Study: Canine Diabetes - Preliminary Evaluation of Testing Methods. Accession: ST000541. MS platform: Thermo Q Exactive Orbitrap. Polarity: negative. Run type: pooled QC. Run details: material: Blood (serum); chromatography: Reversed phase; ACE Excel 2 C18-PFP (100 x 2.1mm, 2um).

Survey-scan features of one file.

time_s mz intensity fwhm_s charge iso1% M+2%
43 558.5934 4.0e5 1 - - -
43 532.5837 4.0e5 1 - - -
43 274.7921 3.9e5 3 - - -
43 596.5321 3.8e5 2 - - -
43 536.5781 3.5e5 1 - - -
43 652.4941 3.4e5 1 - - -
43 420.6605 3.2e5 1 - - -
43 636.5197 3.2e5 1 - - -
43 190.0386 3.2e5 1 - - -
43 522.5998 2.9e5 1 - - -
43 440.6794 2.8e5 1 - - -
43 456.6537 2.6e5 1 - - -
43 362.7015 2.5e5 2 - - -
43 824.3732 2.5e5 1 - - -
43 650.4966 2.4e5 1 - - -
43 514.6113 2.4e5 1 - - -
43 808.3995 2.4e5 1 - - -
43 464.6422 2.4e5 1 - - -
43 290.7665 2.4e5 3 - - -
43 564.5853 2.3e5 1 - - -
43 472.6276 2.2e5 1 - - -
43 844.3419 2.1e5 2 - - -
43 694.4775 2.1e5 2 - - -
43 406.6829 2.1e5 1 - - -
43 582.5560 2.1e5 1 - - -
43 448.6678 2.0e5 1 - - -
43 572.5704 1.9e5 2 - - -
43 332.7508 1.8e5 3 - - -
43 414.6691 1.8e5 1 - - -
43 550.5544 1.8e5 1 - - -
43 390.7092 1.7e5 1 - - -
43 480.6164 1.6e5 2 - - -
43 632.5256 1.5e5 2 - - -
43 598.5303 1.3e5 2 - - -
43 432.6397 1.1e5 2 - - -
43 330.7535 8.0e5 1 - - -
43 340.7362 7.7e5 1 - - -
43 164.8362 6.7e5 2 - - -
43 346.7277 5.9e5 1 - - -
43 416.6661 5.8e5 1 - - -
